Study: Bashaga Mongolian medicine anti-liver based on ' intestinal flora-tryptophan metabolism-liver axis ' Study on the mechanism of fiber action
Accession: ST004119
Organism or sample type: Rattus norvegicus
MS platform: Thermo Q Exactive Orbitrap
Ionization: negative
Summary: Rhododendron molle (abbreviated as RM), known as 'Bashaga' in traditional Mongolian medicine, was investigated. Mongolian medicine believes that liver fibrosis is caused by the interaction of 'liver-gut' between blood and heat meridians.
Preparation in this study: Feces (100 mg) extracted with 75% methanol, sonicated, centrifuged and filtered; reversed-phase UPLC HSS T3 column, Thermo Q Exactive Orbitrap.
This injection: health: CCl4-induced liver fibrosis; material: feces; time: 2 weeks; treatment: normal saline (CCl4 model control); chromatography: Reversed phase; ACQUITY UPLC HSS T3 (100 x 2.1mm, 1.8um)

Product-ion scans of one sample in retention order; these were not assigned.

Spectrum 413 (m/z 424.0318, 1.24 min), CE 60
78.9575[999];166.0377[713];375.8894[731];402.4081[813]

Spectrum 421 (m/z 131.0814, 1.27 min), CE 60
55.3875[391];67.8322[398];71.0122[999];75.0849[538];75.7941[475];88.0389[752];92.3409[824];121.5310[429];127.5449[461]

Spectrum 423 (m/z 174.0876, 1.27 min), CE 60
71.8886[50];73.0280[46];85.1120[49];131.0814[999]

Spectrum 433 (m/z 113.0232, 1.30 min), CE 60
51.3150[245];55.0173[999];57.0330[350];60.7912[210];71.2970[221];75.7727[243];76.8271[220];81.2596[211];83.5305[229];90.2805[232];95.8210[228];108.5481[255]

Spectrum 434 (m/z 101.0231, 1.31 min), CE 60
52.6968[769];71.0558[879];71.1065[999];73.0210[878];81.4177[881]

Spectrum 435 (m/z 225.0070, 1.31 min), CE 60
59.0122[38];61.9871[49];78.9577[145];79.9559[460];80.9638[999];104.9268[38];141.8674[38];143.8638[62];206.0012[34];212.7551[31]

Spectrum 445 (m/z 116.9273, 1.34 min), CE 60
99.9244[999];100.9245[88];116.9272[149]

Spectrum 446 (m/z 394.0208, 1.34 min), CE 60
50.3219[267];53.2309[275];61.2258[269];62.8889[260];78.9576[500];79.9551[358];92.3416[999];98.3107[314];109.2422[299];123.4841[327];187.4211[320]

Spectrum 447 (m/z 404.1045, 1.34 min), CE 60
61.9869[999]

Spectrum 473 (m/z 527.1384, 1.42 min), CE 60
78.9576[999];87.9454[25];110.9838[154];283.0323[26];314.2494[24];434.0447[27]

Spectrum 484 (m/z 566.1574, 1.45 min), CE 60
61.9869[999];92.3398[28];92.3452[30];94.0286[20]

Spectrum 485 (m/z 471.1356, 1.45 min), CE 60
59.0124[237];71.0123[999];85.0280[220];85.8669[135]

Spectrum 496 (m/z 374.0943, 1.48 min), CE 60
50.9915[21];61.9869[999];168.8554[28];184.2068[23];300.2902[30]

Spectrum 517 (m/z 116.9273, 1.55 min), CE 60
99.9244[999];100.9246[89];116.9272[171]

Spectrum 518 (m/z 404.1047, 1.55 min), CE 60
61.9869[999];227.1180[22]

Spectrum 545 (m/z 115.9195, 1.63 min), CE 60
99.9244[999]

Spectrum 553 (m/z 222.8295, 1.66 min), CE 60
51.9954[148];61.9868[999];66.8860[228];94.0285[244];102.9312[375];141.8673[215]

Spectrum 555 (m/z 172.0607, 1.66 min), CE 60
53.3701[136];58.0285[171];64.3303[163];74.6998[140];78.7223[142];81.4152[158];86.6449[138];99.9243[999];101.3647[165];139.6267[141]

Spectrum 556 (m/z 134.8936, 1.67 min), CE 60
55.5700[505];67.5929[687];74.4709[688];75.1780[699];85.6750[723];92.3414[999]

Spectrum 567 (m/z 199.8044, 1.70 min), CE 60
58.7484[136];61.9868[999];61.9896[164];74.7596[160];76.6541[182];92.3441[248];114.9504[861];135.2684[178];157.3136[157]

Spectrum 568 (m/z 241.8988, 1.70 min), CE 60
61.9869[198];103.9189[999]

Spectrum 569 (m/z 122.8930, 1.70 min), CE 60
51.7520[223];61.9897[220];64.0238[241];66.4146[297];81.1644[357];82.5169[281];87.9236[999];115.4602[313]

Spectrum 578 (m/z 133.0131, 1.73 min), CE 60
62.9254[128];71.0125[999];72.9915[150];86.9608[122];108.9080[165]

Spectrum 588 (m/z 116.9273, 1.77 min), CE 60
99.9244[999];100.9243[98];116.9272[159]

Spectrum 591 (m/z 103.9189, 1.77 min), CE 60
57.1681[35];68.8541[37];71.7894[43];74.8570[39];87.9239[593];103.9188[999]

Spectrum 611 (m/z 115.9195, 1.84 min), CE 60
97.9299[28];99.9244[999];115.9191[22]

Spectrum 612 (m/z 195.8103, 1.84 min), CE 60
61.9869[205];103.9188[999]

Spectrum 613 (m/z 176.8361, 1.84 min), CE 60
50.8603[568];58.6483[594];61.9869[999];63.0250[572];63.8025[672];73.5912[596];79.9561[923];85.1826[652];86.6379[624];87.8201[592];89.3276[734];89.6309[632];90.2219[692];110.2236[605];116.6863[666];163.6473[594]

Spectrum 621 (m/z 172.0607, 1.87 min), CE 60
59.7612[81];62.4509[77];69.4502[70];69.5644[80];99.9246[999];122.9807[92];124.4767[83]

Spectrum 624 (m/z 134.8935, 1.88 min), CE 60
50.1604[652];55.6427[695];55.6459[587];63.2805[818];66.5446[775];66.8465[575];77.7086[836];79.8568[636];90.1727[652];92.3414[999];92.7473[811];123.8957[921];125.1854[818]

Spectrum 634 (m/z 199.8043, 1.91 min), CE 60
54.4053[142];57.5815[141];57.8760[140];60.6246[141];61.9869[999];77.0965[161];84.6526[192];114.9503[401]

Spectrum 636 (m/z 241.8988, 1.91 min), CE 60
61.9870[208];103.9188[999]

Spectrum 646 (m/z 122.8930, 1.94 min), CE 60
52.5014[152];55.1645[185];63.7418[170];80.3202[164];87.9237[999];92.3420[270];93.7790[186];99.7182[186]

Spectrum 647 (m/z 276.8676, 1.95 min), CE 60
50.6842[657];55.4566[773];62.2139[931];67.5287[762];89.1692[761];92.3411[970];94.2490[789];100.2596[897];141.6652[898];154.0711[837];160.8983[848];178.5078[880];179.5501[804];193.4476[999];229.1023[861]

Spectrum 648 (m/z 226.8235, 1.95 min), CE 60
51.1437[137];58.0283[153];61.9869[999];64.4443[160];72.3077[140];163.2269[169];163.3276[179]

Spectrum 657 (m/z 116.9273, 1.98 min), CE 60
99.9245[999];100.9246[99];116.9273[174]

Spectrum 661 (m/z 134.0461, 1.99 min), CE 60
65.0130[67];92.0239[419];107.0350[999];134.0460[546]

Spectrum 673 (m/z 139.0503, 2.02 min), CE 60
50.9080[58];80.0365[999];95.0600[391];113.0018[83]

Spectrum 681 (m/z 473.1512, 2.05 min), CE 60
59.0124[999];62.9080[721];70.9541[815];87.8983[728];173.0689[839];325.0099[856]

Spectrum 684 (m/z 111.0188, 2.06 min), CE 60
92.3411[655];98.1023[491];108.5224[480];111.0186[999]

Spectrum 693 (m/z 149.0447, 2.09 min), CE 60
58.0476[185];66.0082[358];75.0073[341];103.9187[999]

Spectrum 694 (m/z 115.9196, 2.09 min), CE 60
97.9299[23];99.9244[999]

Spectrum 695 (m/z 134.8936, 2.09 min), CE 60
65.0131[93];92.0240[393];107.0350[999]

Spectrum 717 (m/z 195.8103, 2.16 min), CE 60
61.9869[188];103.9189[999]

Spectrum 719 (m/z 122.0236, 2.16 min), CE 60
54.9429[469];61.7258[465];63.7125[488];75.2198[467];87.9271[518];90.6944[545];92.3423[999];95.5874[480]

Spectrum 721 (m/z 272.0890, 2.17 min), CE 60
54.2770[406];60.3321[454];74.2409[475];92.3412[999];96.5662[457];99.3822[579];115.5530[592];116.1498[550];176.9053[545];202.4942[662]

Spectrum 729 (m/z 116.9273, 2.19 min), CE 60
99.9244[999];100.9242[83];116.9272[159]

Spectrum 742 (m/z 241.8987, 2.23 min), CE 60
61.9869[192];103.9188[999]

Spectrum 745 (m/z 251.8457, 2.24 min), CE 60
52.0505[452];61.6381[465];61.9868[625];88.6761[451];92.3436[577];92.4078[553];98.6686[554];99.2879[491];102.3570[475];103.9189[999];163.5413[524]

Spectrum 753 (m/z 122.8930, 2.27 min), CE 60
87.8559[248];87.9240[999];89.4758[240];92.3437[385];103.3927[272];105.9332[293];111.8803[293]

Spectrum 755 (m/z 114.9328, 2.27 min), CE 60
56.9984[76];97.9300[999];99.9245[699];114.9327[129]

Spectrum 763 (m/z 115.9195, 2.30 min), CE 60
99.9244[999];115.9198[22]

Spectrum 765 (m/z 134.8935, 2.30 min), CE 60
52.3141[788];52.9668[837];53.2511[952];53.8653[863];66.8523[999];74.7150[889];108.1547[971]

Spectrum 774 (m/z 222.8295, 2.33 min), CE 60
61.9871[999];79.9560[174];80.9638[146];83.0119[155];102.9314[310]

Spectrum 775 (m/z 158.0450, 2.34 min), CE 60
60.9926[52];71.0124[54];74.0234[104];82.0285[723];96.0440[999];128.0343[130];138.0395[60]

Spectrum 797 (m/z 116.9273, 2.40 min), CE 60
99.9244[999];100.9245[93];116.9273[150]

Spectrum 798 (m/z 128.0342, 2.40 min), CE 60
57.0224[561];58.1207[659];62.7238[584];63.9891[664];65.4412[592];92.3425[999]

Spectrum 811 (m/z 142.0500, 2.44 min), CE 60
58.0282[799];75.5376[832];93.4422[853];101.3060[999];132.1518[908];135.4718[984]

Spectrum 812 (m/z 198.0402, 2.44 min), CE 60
61.9869[246];65.0019[999];69.0328[104];94.0285[265];114.9503[270];124.0390[240];142.1571[145];150.8123[109];171.0574[127]

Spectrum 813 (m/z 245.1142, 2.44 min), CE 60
58.0284[803];67.9664[186];79.9558[999];80.9637[406]
